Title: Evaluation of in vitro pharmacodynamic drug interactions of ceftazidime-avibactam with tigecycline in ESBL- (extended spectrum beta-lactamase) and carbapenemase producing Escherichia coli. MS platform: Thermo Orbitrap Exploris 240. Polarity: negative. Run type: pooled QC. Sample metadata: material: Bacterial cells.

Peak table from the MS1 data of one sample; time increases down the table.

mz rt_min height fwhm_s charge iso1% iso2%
203.940 3.96 1.2e6 17 - - -
275.011 3.96 8.3e5 2 - - -
277.010 3.96 3.5e5 3 - - -
294.870 3.96 2.1e5 17 - - -
292.872 3.96 1.7e5 17 - - -
61.988 3.97 2.3e6 4 - - -
134.865 3.99 2.0e6 56 - - -
136.863 3.99 8.5e5 5 - - -
170.833 3.99 6.3e5 4 - - -
61.018 4.01 1.9e6 3 - - -
170.833 4.02 9.9e5 4 - - -
73.030 4.04 1.0e6 23 - - -
145.052 4.04 4.0e5 9 1 7 -
186.079 4.04 2.7e5 10 - - -
121.052 4.04 1.7e5 11 - - -
147.068 4.04 1.2e5 7 - - -
189.078 4.04 1.2e5 10 - - -
136.863 4.05 8.3e5 2 - - -
170.092 4.06 1.8e6 14 - - -
316.188 4.06 1.2e5 16 - - -
83.025 4.08 1.8e6 12 - - -
194.974 4.08 1.4e6 11 1 5 41
275.011 4.08 8.7e5 10 1 12 45
124.052 4.08 4.2e5 9 - - -
107.036 4.08 4.0e5 5 - - -
130.041 4.08 2.6e5 9 - - -
204.935 4.08 2.5e5 10 - - -
159.068 4.08 2.4e5 9 - - -
131.037 4.08 2.1e5 5 - - -
163.063 4.08 2.0e5 11 - - -
148.052 4.08 1.8e5 9 - - -
114.936 4.08 1.3e5 3 - - -
122.036 4.08 1.3e5 9 - - -
138.067 4.08 1.2e5 9 - - -
200.094 4.08 1.1e5 10 - - -
205.938 4.09 5.9e5 17 1 4 22
227.984 4.09 4.5e5 17 - - -
171.068 4.09 3.8e5 10 1 10 -
198.079 4.09 1.9e5 9 - - -
229.982 4.09 1.7e5 16 - - -
173.084 4.09 1.5e5 12 - - -
213.090 4.09 1.4e5 10 - - -
172.063 4.09 1.4e5 10 - - -
175.063 4.09 1.2e5 6 - - -
225.090 4.09 1.1e5 7 - - -
210.079 4.09 1.0e5 7 - - -
251.995 4.11 1.9e5 13 - - -
206.933 4.11 1.3e5 12 - - -
87.009 4.13 7.6e5 12 1 4 -
136.863 4.17 8.0e5 7 - - -
283.069 4.17 2.2e5 12 - - -
179.038 4.17 1.2e5 29 - - -
170.833 4.19 1.3e6 10 1 5 -
180.924 4.19 7.3e5 5 - - -
61.018 4.20 1.9e6 12 - - -
194.906 4.20 2.7e5 30 - - -
106.041 4.21 2.0e6 2 - - -
121.030 4.21 1.2e5 20 - - -
136.863 4.23 8.3e5 8 - - -
61.988 4.25 2.0e6 3 - - -
61.018 4.26 1.9e6 3 - - -
65.015 4.27 8.2e5 5 - - -
61.988 4.29 2.1e6 4 - - -
83.025 4.30 1.4e6 6 - - -
65.015 4.30 1.3e6 3 - - -
141.017 4.30 6.9e5 11 - - -
145.052 4.30 3.2e5 6 - - -
107.036 4.30 2.9e5 6 - - -
131.036 4.30 1.3e5 3 - - -
61.018 4.33 2.0e6 4 - - -
83.025 4.33 1.2e6 3 - - -
170.833 4.33 1.2e6 5 - - -
186.079 4.33 1.3e5 7 - - -
159.068 4.33 1.3e5 7 - - -
131.037 4.33 1.2e5 3 - - -
194.974 4.34 7.5e5 3 1 8 41
275.011 4.34 2.7e5 3 1 12 -
251.995 4.34 1.1e5 4 - - -
136.863 4.36 8.8e5 7 - - -
132.057 4.38 3.3e5 2 - - -
145.052 4.38 2.9e5 2 - - -
107.045 4.38 2.7e5 2 - - -
92.026 4.38 2.3e5 2 - - -
130.041 4.38 2.3e5 2 - - -
131.037 4.38 1.8e5 2 - - -
159.068 4.38 1.4e5 2 - - -
148.052 4.38 1.3e5 2 - - -
134.036 4.38 1.1e5 4 - - -
330.070 4.39 1.2e5 11 1 13 -
61.988 4.40 2.2e6 6 - - -
170.833 4.41 1.1e6 4 - - -
163.908 4.42 1.2e5 2 - - -
60.017 4.44 2.3e6 2 - - -
61.988 4.44 2.1e6 4 - - -
61.018 4.44 1.9e6 4 - - -
141.017 4.44 7.0e5 6 - - -
61.988 4.45 2.1e6 2 - - -
83.025 4.47 1.1e6 15 - - -
65.015 4.47 8.5e5 7 - - -
145.052 4.47 1.6e5 3 - - -
134.866 4.48 5.7e5 3 - - -
275.011 4.48 1.3e5 3 - - -
136.863 4.51 8.0e5 5 - - -
170.833 4.52 1.3e6 7 1 5 14
241.120 4.52 1.8e5 11 - - -
174.827 4.52 1.1e5 46 - - -
61.018 4.53 2.0e6 4 - - -
261.125 4.53 4.3e5 13 1 15 -
65.015 4.54 7.9e5 4 - - -
136.863 4.55 7.9e5 2 - - -
187.840 4.57 1.6e5 26 - - -
170.833 4.58 1.5e6 6 - - -
168.836 4.58 9.0e5 47 - - -
172.830 4.58 6.9e5 46 - - -
174.829 4.58 2.8e5 47 - - -
259.076 4.58 1.4e5 12 1 13 -
156.913 4.58 1.3e5 51 - - -
61.018 4.59 2.0e6 4 - - -
141.017 4.60 7.8e5 7 - - -
182.922 4.61 4.4e5 51 1 4 -
236.759 4.62 2.3e5 24 - - -
61.018 4.63 2.0e6 6 - - -
180.924 4.63 1.0e6 29 - - -
195.855 4.64 8.1e5 12 - - -
136.863 4.65 7.7e5 4 - - -
234.762 4.65 6.5e5 17 - - -
230.766 4.65 6.4e5 19 - - -
247.843 4.66 7.5e5 27 1 5 36
106.041 4.67 1.7e6 3 1 5 -
109.041 4.67 2.1e5 13 - - -
269.890 4.67 1.6e5 27 - - -
232.764 4.68 1.0e6 23 - - -
245.845 4.68 7.5e5 27 - - -
184.919 4.68 1.2e5 52 - - -
271.888 4.69 1.6e5 28 - - -
189.838 4.69 1.3e5 27 - - -
219.108 4.69 1.2e5 23 - - -
197.852 4.70 1.0e6 18 - - -
195.855 4.70 8.5e5 10 - - -
136.863 4.70 7.8e5 5 - - -
199.849 4.71 2.9e5 16 - - -
194.974 4.71 1.9e5 2 - - -
275.011 4.71 1.4e5 4 - - -
227.984 4.71 1.2e5 2 - - -
199.851 4.73 1.7e5 16 - - -
271.854 4.73 1.1e5 54 - - -
224.871 4.73 1.0e5 10 1 16 41
61.018 4.74 2.0e6 5 - - -
106.041 4.74 1.0e6 3 - - -
141.017 4.74 8.9e5 17 - - -
65.015 4.74 4.6e5 14 - - -
201.848 4.74 1.6e5 18 - - -
169.089 4.76 2.4e5 27 - - -
73.030 4.77 8.1e5 11 - - -
115.040 4.79 2.4e5 18 - - -
146.966 4.81 9.6e5 13 - - -
170.087 4.82 1.5e5 4 - - -
153.065 4.84 5.9e5 5 - - -
170.095 4.84 3.1e5 3 - - -
61.018 4.86 2.1e6 3 - - -
150.042 4.86 1.3e6 9 1 5 -
125.899 4.86 2.5e5 11 - - -
125.900 4.87 3.9e5 11 - - -
359.098 4.87 1.1e5 8 - - -
123.902 4.88 1.0e6 13 - - -
127.898 4.88 1.5e5 12 - - -
343.124 4.88 1.1e5 9 - - -
170.087 4.89 2.9e5 11 - - -
136.863 4.90 5.8e5 2 - - -
61.018 4.91 2.2e6 11 - - -
170.121 4.91 1.4e5 7 - - -
106.041 4.92 2.1e6 2 1 6 -
124.052 4.92 2.3e5 2 - - -
107.036 4.92 1.6e5 2 - - -
346.054 4.92 1.6e5 13 - - -
132.057 4.92 1.4e5 2 - - -
130.041 4.92 1.1e5 2 - - -
146.966 4.93 1.8e6 19 - - -
252.095 4.93 4.6e5 17 - - -
170.124 4.93 1.3e5 4 - - -
328.081 4.93 1.1e5 14 - - -
344.058 4.94 1.4e5 12 - - -
356.172 4.95 2.2e5 33 1 23 -
376.154 4.95 2.2e5 12 1 11 -
648.339 4.95 2.0e5 37 - - -
171.089 4.95 1.7e5 12 - - -
169.089 4.96 1.6e6 11 - - -
153.065 4.96 1.3e6 12 - - -
136.863 4.96 9.2e5 5 - - -
161.885 4.96 1.8e5 25 - - -
352.048 4.96 1.7e5 15 - - -
305.956 4.97 5.0e5 13 - - -
363.174 4.97 4.2e5 12 - - -
379.148 4.97 3.6e5 11 1 7 11
309.952 4.97 1.4e5 12 - - -
73.030 4.98 7.2e5 10 - - -
303.959 4.98 4.3e5 12 - - -
255.070 4.98 3.5e5 17 - - -
307.954 4.98 3.0e5 13 - - -
330.978 4.98 2.7e5 12 - - -
463.126 4.98 1.2e5 10 1 15 60
267.990 4.98 1.1e5 9 - - -
439.082 4.98 1.1e5 9 - - -
227.104 4.99 4.7e5 9 1 12 -
290.100 4.99 2.0e5 9 1 14 -
170.061 4.99 2.0e5 6 - - -
271.044 4.99 1.2e5 19 - - -
332.975 5.00 2.6e5 12 1 13 51
268.069 5.00 2.6e5 18 - - -
136.863 5.02 8.7e5 4 - - -
73.030 5.03 7.4e5 2 - - -
179.038 5.04 1.2e5 15 - - -
106.041 5.05 3.9e5 2 - - -
73.030 5.06 7.7e5 7 - - -
61.018 5.07 2.0e6 8 - - -
171.096 5.07 5.7e5 3 - - -
61.018 5.10 2.0e6 3 - - -
106.041 5.10 8.8e5 2 - - -
65.015 5.10 3.8e5 14 - - -
330.186 5.10 1.2e5 12 - - -
195.855 5.11 1.2e6 12 - - -
243.062 5.12 3.3e5 9 1 9 -
141.017 5.13 8.9e5 4 - - -
136.101 5.15 6.2e5 6 - - -
73.030 5.17 7.0e5 5 - - -
121.030 5.18 1.6e5 72 - - -
295.094 5.18 1.3e5 16 - - -
136.863 5.19 8.7e5 8 - - -
179.038 5.19 1.3e5 16 - - -
219.108 5.20 5.3e5 15 1 3 -
146.966 5.21 1.9e6 3 - - -
136.101 5.21 8.8e5 6 - - -
319.061 5.21 2.6e5 14 - - -
343.166 5.21 1.9e5 12 - - -
290.181 5.21 1.1e5 11 - - -
106.041 5.22 3.6e5 6 - - -
313.172 5.22 1.6e5 9 - - -
270.972 5.22 1.4e5 13 - - -
73.030 5.23 7.0e5 9 - - -
297.198 5.23 1.9e5 11 - - -
272.969 5.23 1.7e5 11 - - -
397.152 5.23 1.7e5 9 - - -
321.057 5.23 1.5e5 14 1 27 69
235.082 5.24 2.9e5 15 - - -
212.091 5.24 1.4e5 14 - - -
146.966 5.25 2.0e6 4 - - -
312.731 5.25 4.0e5 21 - - -
314.729 5.25 2.9e5 16 - - -
310.733 5.25 2.1e5 23 - - -
161.884 5.25 1.1e5 22 - - -
313.067 5.25 1.1e5 12 - - -
159.887 5.26 4.6e5 53 - - -
137.108 5.26 1.3e5 6 - - -
316.727 5.26 1.1e5 18 - - -
136.863 5.28 7.0e5 7 - - -
61.018 5.29 2.0e6 2 - - -
164.058 5.29 1.1e5 10 - - -
146.966 5.31 1.6e6 4 - - -
61.018 5.33 2.0e6 6 - - -
136.863 5.34 7.5e5 3 - - -
106.041 5.34 6.8e5 2 - - -
141.017 5.35 9.9e5 9 - - -
136.863 5.37 7.7e5 4 - - -
106.041 5.38 1.0e6 2 1 4 -
65.015 5.38 4.2e5 10 1 4 -
245.845 5.41 9.7e5 36 1 4 -
189.838 5.41 1.9e5 38 - - -
249.893 5.41 1.1e5 25 - - -
271.888 5.42 1.7e5 54 - - -
203.940 5.42 1.5e5 3 - - -
230.766 5.43 7.4e5 20 - - -
234.762 5.43 7.2e5 19 - - -
156.991 5.43 4.2e5 139 - - -
224.871 5.44 1.1e6 27 - - -
232.764 5.44 1.1e6 19 - - -
269.890 5.44 1.9e5 53 - - -
271.854 5.44 1.2e5 22 - - -
61.018 5.45 2.0e6 9 - - -
222.874 5.45 1.3e6 14 - - -
141.017 5.45 1.0e6 6 - - -
247.843 5.45 1.0e6 37 - - -
269.856 5.45 1.3e5 19 - - -
336.776 5.45 1.2e5 19 - - -
236.759 5.46 2.4e5 19 - - -
200.850 5.46 1.2e5 29 1 19 -
180.924 5.47 1.0e6 13 - - -
226.870 5.47 4.1e5 25 - - -
187.840 5.47 2.1e5 35 - - -
225.872 5.47 1.0e5 25 - - -
106.041 5.48 7.0e5 3 - - -
274.093 5.48 5.1e5 9 1 16 -
249.841 5.48 3.6e5 37 - - -
228.867 5.48 1.4e5 27 - - -
61.018 5.49 1.9e6 2 - - -
337.089 5.49 4.0e5 10 1 14 -
147.947 5.50 2.0e5 140 - - -
227.140 5.51 4.6e5 18 1 12 -
61.018 5.55 2.1e6 6 - - -
136.863 5.55 8.1e5 9 - - -
161.885 5.56 1.6e5 17 - - -
162.940 5.56 1.1e5 60 - - -
222.874 5.58 1.2e6 13 - - -
179.038 5.58 1.1e5 12 - - -
61.018 5.59 2.0e6 5 - - -
136.863 5.59 7.9e5 3 - - -
136.863 5.62 8.6e5 2 - - -
125.900 5.62 2.0e5 28 - - -
156.913 5.62 1.7e5 68 - - -
136.101 5.65 6.6e5 3 - - -
137.107 5.65 3.5e5 5 1 8 23
198.853 5.65 1.9e5 28 - - -
137.109 5.65 1.1e5 6 - - -
219.108 5.66 5.0e5 14 - - -
321.057 5.66 1.6e5 14 1 16 65
299.987 5.66 1.5e5 13 - - -
243.967 5.66 1.5e5 89 - - -
155.010 5.66 1.3e5 9 - - -
168.836 5.67 5.2e5 33 - - -
235.082 5.67 3.2e5 14 - - -
397.152 5.67 2.0e5 9 - - -
270.972 5.67 1.9e5 13 - - -
295.094 5.67 1.5e5 14 - - -
111.020 5.67 1.4e5 20 - - -
343.166 5.67 1.2e5 11 - - -
199.849 5.68 7.6e5 29 - - -
170.833 5.68 7.4e5 33 1 6 46
136.101 5.68 7.3e5 5 - - -
272.969 5.68 2.3e5 12 - - -
222.082 5.68 1.9e5 18 - - -
297.198 5.68 1.4e5 11 - - -
313.172 5.68 1.3e5 11 - - -
319.061 5.69 2.8e5 14 - - -
297.991 5.69 1.9e5 13 - - -
178.816 5.69 1.1e5 62 - - -
287.994 5.69 1.1e5 15 - - -
146.966 5.70 1.8e6 11 - - -
134.866 5.70 6.9e5 14 - - -
201.848 5.70 5.3e5 28 - - -
199.851 5.70 4.4e5 30 - - -
136.108 5.70 1.5e5 11 - - -
161.885 5.70 1.4e5 9 - - -
179.038 5.70 1.2e5 10 - - -
136.863 5.71 9.6e5 3 - - -
123.902 5.71 5.1e5 11 - - -
61.018 5.72 2.0e6 5 - - -
73.030 5.72 5.1e5 6 - - -
89.025 5.72 5.0e5 64 - - -
174.829 5.73 1.5e5 26 - - -
141.017 5.74 9.5e5 15 - - -
156.991 5.80 4.8e5 22 - - -
106.041 5.80 3.5e5 4 - - -
61.018 5.81 2.0e6 2 - - -
141.017 5.81 1.1e6 4 - - -
244.965 5.82 6.6e5 96 - - -
296.074 5.82 4.5e5 9 1 10 -
240.970 5.84 1.8e6 98 1 7 -
136.863 5.84 1.3e6 18 - - -
156.991 5.84 5.0e5 3 - - -
138.860 5.84 2.4e5 59 - - -
269.055 5.84 1.3e5 9 - - -
61.018 5.85 2.1e6 11 - - -
184.919 5.86 2.1e5 19 - - -
180.924 5.87 1.6e6 18 1 3 43
233.078 5.89 2.3e5 9 1 9 -
156.991 5.90 5.2e5 6 - - -
89.025 5.91 6.0e5 12 - - -
125.900 5.92 1.8e5 3 - - -
155.874 5.92 1.1e5 25 - - -
61.988 5.94 2.1e6 3 - - -
203.940 5.94 2.4e5 3 - - -
162.077 5.94 1.1e5 13 - - -
123.902 5.95 5.0e5 8 - - -
61.018 5.96 2.0e6 2 - - -
176.093 5.96 2.0e6 13 1 7 1
242.967 5.96 9.7e5 100 - - -
156.991 5.96 4.8e5 4 - - -
61.018 5.97 2.0e6 2 - - -
141.017 5.97 1.2e6 14 - - -
89.025 5.97 6.2e5 3 - - -
102.056 5.97 1.8e5 13 - - -
234.976 5.98 4.7e5 79 - - -
106.041 5.98 3.2e5 2 - - -
217.003 6.02 1.0e6 86 - - -
89.025 6.04 5.6e5 5 - - -
73.030 6.04 4.7e5 3 - - -
187.109 6.04 1.4e5 8 1 15 -
156.991 6.05 5.2e5 8 - - -
236.971 6.06 1.9e5 76 - - -
159.887 6.06 1.2e5 6 - - -
234.762 6.07 1.3e5 4 - - -
230.766 6.07 1.2e5 4 - - -
222.765 6.08 1.4e6 2 - - -
141.017 6.08 1.2e6 6 - - -
232.764 6.08 1.4e5 4 - - -
73.030 6.09 4.5e5 4 - - -
278.712 6.09 1.5e5 4 - - -
276.714 6.09 1.5e5 4 - - -
231.979 6.09 1.3e5 81 - - -
61.018 6.11 2.1e6 11 - - -
170.833 6.11 2.1e6 4 - - -
